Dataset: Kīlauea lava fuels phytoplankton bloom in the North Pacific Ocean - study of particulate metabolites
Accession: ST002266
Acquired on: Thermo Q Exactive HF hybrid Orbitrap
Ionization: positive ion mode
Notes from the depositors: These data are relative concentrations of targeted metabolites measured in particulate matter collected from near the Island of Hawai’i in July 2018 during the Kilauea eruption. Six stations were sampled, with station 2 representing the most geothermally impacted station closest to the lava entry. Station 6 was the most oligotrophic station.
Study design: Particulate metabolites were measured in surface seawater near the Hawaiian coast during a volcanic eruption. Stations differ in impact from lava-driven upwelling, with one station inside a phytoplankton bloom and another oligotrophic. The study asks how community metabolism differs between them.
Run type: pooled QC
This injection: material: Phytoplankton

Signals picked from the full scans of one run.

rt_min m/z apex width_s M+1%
0.61 92.5229 5.8e5 2 -
0.61 217.4701 5.5e5 2 -
0.61 148.4919 8.8e5 2 -
0.61 315.9754 8.7e5 1 -
0.61 499.3521 8.3e5 2 -
0.61 425.8775 7.9e5 1 -
0.61 334.4421 7.8e5 2 -
0.61 262.9658 7.4e5 2 -
0.61 173.9903 7.3e5 2 -
0.61 433.3683 7.2e5 2 -
0.61 373.5825 7.0e5 1 -
0.61 148.9905 6.9e5 2 -
0.62 454.3798 9.2e5 2 -
0.62 164.4918 9.0e5 2 -
0.62 231.9746 9.0e5 2 -
0.62 253.9787 9.0e5 2 -
0.62 350.9129 8.8e5 2 -
0.62 433.8842 8.3e5 2 -
0.62 292.4613 8.3e5 2 -
0.62 452.5413 8.1e5 2 -
0.62 366.4275 8.1e5 3 -
0.62 300.4412 8.0e5 2 -
0.62 185.9986 8.0e5 3 -
0.62 178.0150 7.9e5 3 -
0.62 434.8835 7.8e5 2 -
0.62 351.9109 7.5e5 1 -
0.62 433.8663 7.5e5 1 -
0.62 382.9032 6.7e5 2 -
0.62 266.4853 6.6e5 2 -
0.62 319.4466 6.5e5 2 -
0.62 120.9758 6.4e5 1 -
0.62 442.8725 6.3e5 2 -
0.62 299.9494 5.8e5 2 -
0.62 438.4023 9.1e5 2 72
0.62 371.4263 8.8e5 2 -
0.62 394.4110 8.4e5 2 -
0.62 447.3895 8.3e5 2 -
0.62 196.0388 7.6e5 2 -
0.62 135.4671 7.5e5 2 -
0.62 426.8942 7.3e5 2 -
0.62 260.9879 6.4e5 3 -
0.63 338.9117 9.1e5 2 -
0.63 242.4708 7.0e5 2 -
0.63 270.9847 8.7e5 1 -
0.64 413.8985 9.1e5 4 -
0.64 166.9163 5.3e5 1 -
0.64 208.0393 5.9e5 1 -
0.65 167.9673 6.9e5 1 -
0.65 183.9449 5.3e5 1 -
0.65 173.9161 5.3e5 1 -
0.68 366.7199 8.7e5 1 -
0.68 392.7168 7.3e5 2 -
0.68 368.7172 6.8e5 1 -
0.69 544.5899 9.2e5 1 -
0.69 464.6637 9.2e5 1 -
0.69 194.8782 9.2e5 2 -
0.69 306.7655 9.1e5 2 -
0.69 391.7182 9.1e5 1 -
0.69 426.6764 8.9e5 2 -
0.69 786.4360 8.6e5 1 -
0.69 646.5277 8.5e5 1 -
0.69 588.5691 8.4e5 2 -
0.69 310.7599 8.4e5 2 -
0.69 482.6378 7.9e5 1 -
0.69 414.6933 7.9e5 2 -
0.69 522.6224 7.7e5 1 -
0.69 698.4951 7.6e5 1 -
0.69 252.8007 7.5e5 1 -
0.69 192.8451 7.4e5 2 -
0.69 390.7198 7.4e5 1 -
0.69 726.4806 7.3e5 1 -
0.69 778.4481 7.3e5 2 -
0.69 190.8480 7.3e5 2 -
0.69 424.6786 7.3e5 2 -
0.69 540.5960 6.9e5 2 -
0.69 640.5365 6.8e5 2 -
0.69 219.8912 6.8e5 2 -
0.69 173.9160 6.7e5 2 -
0.69 178.8647 6.7e5 2 -
0.69 706.4833 6.6e5 1 -
0.69 119.9877 6.5e5 3 -
0.69 356.7349 6.5e5 1 -
0.69 600.5513 6.4e5 1 -
0.69 486.6318 6.3e5 1 -
0.69 602.5479 6.3e5 1 -
0.69 238.8203 6.2e5 1 -
0.69 680.5014 6.1e5 1 -
0.69 720.4892 6.1e5 1 -
0.69 682.4987 6.1e5 1 -
0.69 233.8715 6.0e5 1 -
0.69 648.5246 5.8e5 1 -
0.69 796.4179 5.8e5 1 -
0.69 250.8396 5.8e5 2 -
0.69 658.5094 5.7e5 1 -
0.69 798.4153 5.7e5 1 -
0.69 612.5603 5.7e5 2 -
0.69 660.5063 5.5e5 1 -
0.69 760.4473 5.3e5 1 -
0.69 670.5192 5.3e5 1 -
0.69 137.9981 5.2e5 2 -
0.69 718.4649 5.0e5 1 -
0.69 716.4680 5.0e5 2 -
0.69 398.7333 4.9e5 2 -
0.69 393.7155 4.9e5 1 -
0.69 655.5276 4.8e5 1 -
0.69 308.7585 4.8e5 1 -
0.69 112.0065 4.8e5 10 -
0.69 788.4329 4.7e5 1 -
0.69 598.5543 4.6e5 1 -
0.69 291.8302 4.6e5 2 -
0.69 876.3641 4.2e5 1 -
0.69 171.0432 4.2e5 1 -
0.69 175.9130 4.1e5 1 -
0.69 389.7212 4.0e5 1 -
0.69 758.4513 4.0e5 1 -
0.69 762.4441 3.8e5 1 -
0.69 422.6818 3.8e5 1 -
0.69 714.4716 3.6e5 1 -
0.69 580.5808 3.5e5 1 -
0.69 202.9592 3.3e5 1 -
0.69 662.5035 3.3e5 1 -
0.69 538.5977 3.3e5 1 -
0.69 604.5451 3.3e5 1 -
0.69 210.8556 3.3e5 1 -
0.69 279.8469 3.2e5 1 -
0.69 878.3607 3.1e5 1 -
0.69 145.0011 2.8e5 1 -
0.69 186.0275 2.7e5 1 -
0.69 654.5595 9.2e5 2 -
0.69 508.6238 8.9e5 2 -
0.69 177.9461 8.5e5 2 -
0.69 602.5754 7.7e5 1 -
0.69 562.5890 7.6e5 1 -
0.69 444.6734 7.5e5 2 -
0.69 828.4351 7.2e5 2 -
0.69 112.8960 7.1e5 2 -
0.69 566.5829 7.1e5 1 -
0.69 622.5441 7.0e5 1 -
0.69 99.9803 6.8e5 2 -
0.69 650.5655 6.2e5 2 -
0.69 598.5980 5.9e5 2 -
0.69 532.6073 5.8e5 1 -
0.69 231.8745 5.6e5 2 -
0.69 826.4377 5.0e5 1 -
0.69 300.7704 4.8e5 1 -
0.69 620.5468 4.8e5 1 -
0.69 554.6021 4.8e5 1 -
0.69 202.8561 4.6e5 1 -
0.69 396.7362 4.5e5 2 -
0.69 416.6875 4.4e5 1 -
0.69 610.5792 4.4e5 2 -
0.69 502.6331 4.3e5 1 -
0.69 496.6435 4.1e5 1 -
0.69 214.9424 3.6e5 2 -
0.69 510.6210 3.6e5 1 -
0.70 474.6924 8.8e5 2 -
0.70 710.5208 8.8e5 2 -
0.70 792.4705 8.5e5 2 -
0.70 712.5181 8.4e5 1 -
0.70 318.7916 8.2e5 4 -
0.70 183.9448 8.0e5 6 -
0.70 514.6589 8.0e5 1 -
0.70 562.6339 7.9e5 2 -
0.70 516.6559 7.4e5 2 -
0.70 620.5923 7.2e5 2 -
0.70 730.5180 7.0e5 1 -
0.70 504.6753 7.0e5 1 -
0.70 241.9995 6.9e5 3 -
0.70 306.8079 6.9e5 4 -
0.70 540.6397 6.8e5 2 -
0.70 678.5503 6.8e5 1 -
0.70 612.6042 6.5e5 2 -
0.70 574.6145 6.3e5 2 -
0.70 552.6208 6.2e5 2 -
0.70 532.6511 6.1e5 1 -
0.70 358.7286 5.7e5 1 -
0.70 736.5093 5.6e5 2 -
0.70 494.6619 5.6e5 3 -
0.70 260.8326 5.5e5 3 -
0.70 202.8739 5.2e5 3 -
0.70 436.7041 5.0e5 3 -
0.70 482.6808 4.7e5 1 -
0.70 98.9203 4.2e5 2 -
0.70 285.8816 3.7e5 4 -
0.70 222.6205 3.7e5 6 -
0.70 227.9229 3.6e5 5 -
0.70 424.7223 3.6e5 1 -
0.70 320.7888 3.3e5 2 -
0.70 662.5915 9.1e5 2 -
0.70 326.8231 8.8e5 3 -
0.70 484.7212 8.2e5 2 -
0.70 606.6298 7.5e5 2 -
0.70 200.8769 7.2e5 4 -
0.70 376.7501 7.1e5 3 -
0.70 682.5890 7.0e5 2 -
0.70 686.5827 6.8e5 2 -
0.70 664.5886 6.6e5 2 -
0.70 342.7791 6.6e5 2 -
0.70 720.5498 6.4e5 2 -
0.70 660.5944 6.4e5 2 -
0.70 270.8613 6.2e5 2 -
0.70 444.7370 6.1e5 2 -
0.70 542.6802 5.6e5 2 -
0.70 622.6331 5.4e5 2 -
0.70 454.7023 5.3e5 2 -
0.70 730.5786 4.8e5 1 -
0.70 284.8205 4.4e5 1 -
0.70 446.7340 4.4e5 2 -
0.70 348.8066 3.8e5 6 -
0.70 283.8845 3.3e5 3 -
0.71 556.7032 9.1e5 2 -
0.71 404.8214 9.0e5 1 -
0.71 268.8642 8.7e5 2 -
0.71 408.7695 8.6e5 2 -
0.71 586.7292 8.6e5 1 -
0.71 574.7033 8.5e5 2 -
0.71 498.7442 8.2e5 2 -
0.71 614.6616 8.1e5 2 -
0.71 612.6645 7.5e5 2 -
0.71 494.7502 7.2e5 2 -
0.71 692.6176 7.2e5 2 -
0.71 406.7724 6.9e5 1 -
0.71 396.7896 6.4e5 2 -
0.71 220.9344 6.1e5 2 -
0.71 622.6933 5.9e5 1 -
0.71 386.7782 5.6e5 2 -
0.71 410.7665 5.4e5 2 -
0.71 552.7090 4.8e5 1 -
0.71 616.6587 4.8e5 1 -
0.71 169.9644 4.2e5 5 -
0.71 336.8522 4.1e5 2 -
0.71 280.8902 4.1e5 1 -
0.71 107.9671 4.0e5 3 -
0.71 192.0242 3.8e5 3 -
0.71 225.9258 3.7e5 5 -
0.71 185.9778 3.3e5 4 -
0.71 272.9442 9.2e5 2 -
0.71 470.8119 9.1e5 1 -
0.71 377.1456 8.8e5 3 -
0.71 412.8532 8.3e5 1 -
0.71 526.7736 8.3e5 1 -
0.71 448.8174 8.2e5 1 -
0.71 388.8616 8.1e5 1 -
0.71 290.8664 7.8e5 4 -
0.71 506.7761 7.5e5 2 -
0.71 446.8202 7.0e5 1 -
0.71 277.0980 6.8e5 3 -
0.71 210.9056 6.6e5 2 -
0.71 564.7347 6.5e5 1 -
0.71 277.0893 6.3e5 2 -
0.71 232.9078 5.3e5 4 -
0.71 348.8251 5.3e5 4 -
0.71 234.8937 5.0e5 1 -
0.71 111.0098 4.8e5 14 -
0.71 466.7396 3.1e5 2 -
0.72 229.1547 4.4e5 4 -
0.72 350.8220 4.0e5 3 -
0.72 290.8480 3.7e5 7 -
0.72 271.9187 3.6e5 6 -
0.72 116.1073 3.5e5 4 -
0.72 153.0393 3.0e5 10 -
0.72 148.0604 7.4e5 3 -
0.72 136.0469 5.7e5 3 -
0.72 165.0677 4.8e5 9 -
0.73 123.1147 8.5e5 3 -
0.73 252.1441 4.2e5 3 -
0.73 408.7808 3.8e5 4 -
0.73 532.6512 2.9e5 2 -
0.73 504.6299 2.5e5 2 -
0.73 193.0530 9.0e5 2 -
0.73 176.0917 4.9e5 2 -
0.73 291.0686 4.4e5 2 -
0.73 544.6170 4.2e5 3 -
0.73 406.7653 4.1e5 6 -
0.73 406.7837 4.1e5 4 -
0.73 129.0660 4.0e5 3 -
0.73 106.0866 3.4e5 2 -
0.73 646.5282 3.0e5 4 -
0.73 712.5189 2.7e5 1 -
0.73 668.5222 2.7e5 3 -
0.73 194.0594 2.4e5 5 -
0.73 142.0541 2.3e5 10 -
0.73 778.4487 2.3e5 3 -
0.74 160.0968 9.1e5 3 -
0.74 211.0801 8.8e5 3 -
0.74 456.7107 6.6e5 7 -
0.74 666.5255 4.9e5 2 -
0.74 780.4460 4.6e5 2 -
0.74 530.6112 4.3e5 4 -
0.74 219.8914 4.1e5 6 -
0.74 396.8153 4.0e5 8 -
0.74 426.6769 3.9e5 6 -
0.74 233.8717 3.9e5 7 -
0.74 582.5782 3.8e5 4 -
0.74 482.6386 3.7e5 4 -
0.74 662.5314 3.7e5 4 -
0.74 700.4928 3.7e5 3 -
0.74 542.5938 3.6e5 4 -
0.74 472.6524 3.4e5 5 -
0.74 321.8458 3.2e5 6 -
0.74 544.5906 3.1e5 4 -
0.74 540.5967 3.1e5 4 -
0.74 250.8398 3.0e5 5 -
0.74 464.6640 3.0e5 5 -
0.74 291.8304 3.0e5 5 -
0.74 454.7739 2.9e5 4 -
0.74 640.5372 2.8e5 3 -
0.74 130.0500 2.8e5 2 -
0.74 148.0968 2.7e5 7 -
0.74 512.6539 2.7e5 2 -
0.74 698.4955 2.6e5 2 -
0.74 175.9131 2.5e5 8 -
0.74 254.8338 2.4e5 6 -
0.74 281.8977 2.3e5 5 -
0.74 306.8256 2.3e5 5 -
0.74 142.0517 7.1e5 12 -
0.74 278.9008 6.9e5 11 32
0.74 145.0607 5.8e5 2 -
0.74 396.7551 5.0e5 8 -
0.74 121.0320 4.7e5 3 -
0.74 252.8369 4.4e5 6 -
0.74 484.6356 4.0e5 5 -
0.74 400.7491 3.9e5 7 -
0.74 644.5312 3.7e5 4 -
0.74 338.7780 3.7e5 5 -
0.74 398.7336 3.6e5 4 -
0.74 189.1233 3.5e5 3 -
0.74 368.7189 3.5e5 7 -
0.74 252.8008 3.4e5 6 -
0.74 704.4869 3.4e5 4 -
0.74 414.6936 3.2e5 5 -
0.74 516.6663 3.2e5 7 -
0.74 342.7904 3.1e5 7 -
0.74 178.8648 3.1e5 6 -
0.74 486.6324 2.9e5 3 -
0.74 304.9137 2.9e5 6 -
0.74 302.9166 2.8e5 5 -
0.74 311.8170 2.6e5 7 -
0.74 119.0835 2.5e5 2 -
0.74 238.8205 2.4e5 5 -
0.74 289.8334 2.3e5 5 -
0.75 224.8762 7.4e5 9 -
0.75 190.1074 6.8e5 3 -
0.75 101.0256 5.8e5 18 -
0.75 586.5724 4.6e5 5 -
0.75 114.0777 4.6e5 2 -
0.75 458.7076 4.2e5 6 -
0.75 366.7216 3.9e5 6 -
0.75 231.8747 3.9e5 8 -
0.75 208.0394 3.6e5 9 -
0.75 512.6721 2.5e5 1 -
0.75 185.0921 2.4e5 3 -
0.75 214.9426 2.3e5 7 -
0.75 94.0059 2.2e5 13 -
0.75 295.7827 2.1e5 4 -
0.75 347.1449 8.8e5 2 -
0.75 336.8594 6.9e5 9 -
0.75 180.8944 5.3e5 10 -
0.75 166.0645 5.2e5 11 -
0.75 139.1427 4.2e5 2 -
0.75 642.5342 4.2e5 3 -
0.75 454.7137 3.8e5 7 -
0.75 424.6802 3.7e5 5 -
0.75 702.4899 3.7e5 5 -
0.75 588.5695 3.7e5 5 -
0.75 514.6693 3.7e5 6 -
0.75 346.8883 3.6e5 9 -
0.75 522.6226 3.4e5 4 -
0.75 174.1124 3.4e5 3 -
0.75 351.7443 3.4e5 4 -
0.75 444.7452 3.4e5 7 -
0.75 293.7856 3.3e5 5 -
0.75 338.8567 3.2e5 8 -
0.75 502.7040 2.8e5 6 -
0.75 333.1292 2.7e5 2 -
0.75 572.6280 2.6e5 5 -
0.75 130.0863 2.4e5 2 -
0.75 191.0736 2.2e5 2 -
0.75 319.8488 2.2e5 5 -
0.75 192.1230 2.2e5 1 -
0.75 428.6740 2.1e5 4 -
0.75 313.8141 2.1e5 6 -
0.75 233.9681 2.1e5 5 -
0.75 258.9807 1.8e5 1 -
0.76 340.7934 8.8e5 8 -
0.76 215.0162 8.4e5 1 -
0.76 268.8720 7.6e5 9 -
0.76 398.7521 7.3e5 7 -
0.76 175.1077 6.3e5 3 -
0.76 158.1036 5.9e5 2 -
0.76 187.1077 5.3e5 2 -
0.76 394.8182 4.6e5 8 -
0.76 149.0630 4.2e5 2 -
0.76 270.9644 3.9e5 9 -
0.76 396.7366 3.8e5 4 -
0.76 262.9327 3.2e5 8 -
0.76 514.6507 3.1e5 3 -
0.76 124.0871 3.1e5 7 -
0.76 356.7350 2.9e5 5 -
0.76 574.6250 2.8e5 4 -
